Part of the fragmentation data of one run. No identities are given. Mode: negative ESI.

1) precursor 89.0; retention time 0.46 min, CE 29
strong (>30%): 88.7
weak (<5%): 59.0

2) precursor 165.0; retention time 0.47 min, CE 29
strong (>30%): 101.9 136.8 148.7
medium (5-30%): 60.1 73.9 74.8 75.9 83.4 86.8 91.8 92.8 100.8 102.9 119.0 119.7 120.9 122.0 131.8 133.0 133.9 134.9 135.9 145.9 147.0 149.8 165.0
weak (<5%): 58.9 61.0 72.7 84.7 89.7 103.9 114.9 117.8 123.0 137.9

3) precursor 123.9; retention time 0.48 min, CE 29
strong (>30%): 61.7 79.7 123.8
medium (5-30%): 79.0 104.9
weak (<5%): 59.8 103.8

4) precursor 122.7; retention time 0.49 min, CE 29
strong (>30%): 122.9
medium (5-30%): 77.7
weak (<5%): 58.7 59.7 73.1 93.9 104.8

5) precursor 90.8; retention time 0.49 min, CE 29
strong (>30%): 90.7
weak (<5%): 88.8

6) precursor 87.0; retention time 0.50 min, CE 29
strong (>30%): 86.8
medium (5-30%): 86.0

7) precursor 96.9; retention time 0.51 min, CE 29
strong (>30%): 96.7
weak (<5%): 52.6

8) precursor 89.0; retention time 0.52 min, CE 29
strong (>30%): 88.7
weak (<5%): 75.1

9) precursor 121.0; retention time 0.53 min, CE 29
strong (>30%): 120.7
medium (5-30%): 92.9 102.7
weak (<5%): 60.8 91.7 100.8

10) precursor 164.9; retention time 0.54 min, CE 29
strong (>30%): 101.8 136.0 136.9 148.8 165.0
medium (5-30%): 60.6 73.8 74.8 75.9 86.8 93.0 99.6 101.1 102.8 104.8 105.9 118.1 118.9 120.1 120.9 131.8 133.0 133.8 147.0
weak (<5%): 59.6 72.8 83.7 84.9 89.1 90.0 90.7 114.0 116.0 122.2 145.4 146.1

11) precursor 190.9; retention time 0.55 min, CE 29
strong (>30%): 110.8 172.9

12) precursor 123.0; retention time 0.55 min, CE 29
strong (>30%): 122.9
medium (5-30%): 59.8
weak (<5%): 60.9 77.9 78.9 93.8 94.9 103.1 104.0

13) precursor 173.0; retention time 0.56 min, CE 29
strong (>30%): 110.7 128.8
weak (<5%): 84.8

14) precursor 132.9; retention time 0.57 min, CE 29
strong (>30%): 132.9
medium (5-30%): 114.9

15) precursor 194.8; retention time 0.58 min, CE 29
strong (>30%): 96.8 132.8

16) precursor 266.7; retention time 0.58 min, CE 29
strong (>30%): 132.9

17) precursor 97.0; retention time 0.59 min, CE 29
strong (>30%): 96.7

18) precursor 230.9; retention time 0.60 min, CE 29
strong (>30%): 96.7
medium (5-30%): 132.8

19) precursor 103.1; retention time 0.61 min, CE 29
strong (>30%): 102.7
medium (5-30%): 88.9
weak (<5%): 58.8

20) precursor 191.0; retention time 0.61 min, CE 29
strong (>30%): 110.7 172.8
medium (5-30%): 146.9
weak (<5%): 84.8 92.8 126.9 128.9 148.9 190.9

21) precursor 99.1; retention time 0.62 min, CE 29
strong (>30%): 98.7
weak (<5%): 54.9

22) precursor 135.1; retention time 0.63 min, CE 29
strong (>30%): 134.8
medium (5-30%): 90.7 116.8
weak (<5%): 74.8 88.8 115.9

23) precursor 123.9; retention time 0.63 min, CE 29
strong (>30%): 61.7 79.6 123.7

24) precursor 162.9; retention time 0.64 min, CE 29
strong (>30%): 61.7 117.7 162.7
medium (5-30%): 118.8

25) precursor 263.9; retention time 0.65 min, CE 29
strong (>30%): 162.9
medium (5-30%): 218.6
weak (<5%): 219.6

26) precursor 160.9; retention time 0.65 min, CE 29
strong (>30%): 116.7
weak (<5%): 117.9

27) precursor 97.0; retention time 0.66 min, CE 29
strong (>30%): 96.7
weak (<5%): 52.7

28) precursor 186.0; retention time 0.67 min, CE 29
strong (>30%): 124.0 147.0 148.0 166.9 168.0
medium (5-30%): 88.9 89.8 90.9 91.7 92.9 115.9 116.8 121.9 122.9 125.0 134.8 135.8 145.9 148.9 154.0 154.9 165.8
weak (<5%): 72.8 88.0 93.9 102.9 104.0 105.0 109.8 110.7 111.6 114.7 117.9 120.9 134.0 156.0

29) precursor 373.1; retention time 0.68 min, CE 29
strong (>30%): 185.1 185.9
medium (5-30%): 124.0 166.9 184.4 311.1
weak (<5%): 115.9 116.8 148.0 167.9 187.0 279.1 283.2 310.3

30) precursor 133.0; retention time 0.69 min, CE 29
strong (>30%): 132.8
medium (5-30%): 114.9

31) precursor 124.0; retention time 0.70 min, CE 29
strong (>30%): 61.7 79.6
medium (5-30%): 104.9 123.8
weak (<5%): 91.6 103.8

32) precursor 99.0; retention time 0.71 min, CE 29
strong (>30%): 98.8
weak (<5%): 54.7

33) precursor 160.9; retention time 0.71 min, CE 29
strong (>30%): 116.6

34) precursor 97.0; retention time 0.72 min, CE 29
strong (>30%): 96.8
weak (<5%): 52.8

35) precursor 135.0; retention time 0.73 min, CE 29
strong (>30%): 90.8 134.8
medium (5-30%): 115.8 116.9
weak (<5%): 88.9

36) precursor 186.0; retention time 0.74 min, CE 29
strong (>30%): 123.9 147.0 147.9 166.0 167.0 167.9
medium (5-30%): 88.8 89.8 90.8 91.9 92.9 103.9 110.6 115.9 116.9 122.0 122.9 124.8 134.9 135.8 141.0 145.8 149.0 155.0 165.1 168.9
weak (<5%): 72.9 93.9 100.7 111.7 115.1 121.2 133.7 153.8 158.8 186.0

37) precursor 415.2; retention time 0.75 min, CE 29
strong (>30%): 142.8 178.9 235.1 253.1 305.1
medium (5-30%): 124.9 130.9 148.8 160.8 221.0 263.1 287.2 323.1 397.2
weak (<5%): 167.0 180.0 185.0 198.9 218.9 222.0 233.1 236.1 244.9 281.0 288.1 306.1 341.1

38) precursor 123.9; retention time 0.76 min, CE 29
strong (>30%): 61.8 79.8 123.8
medium (5-30%): 79.1

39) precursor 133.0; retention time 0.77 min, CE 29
strong (>30%): 132.8
medium (5-30%): 114.8

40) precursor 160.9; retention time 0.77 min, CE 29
strong (>30%): 116.7
weak (<5%): 129.9

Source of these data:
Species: Nicotiana tabacum
Method: LC-MS negative ion mode, Thermo LTQ
Strain: White Burley
Material: leaf
Project: M-CMV infected Nicotiana tabacum
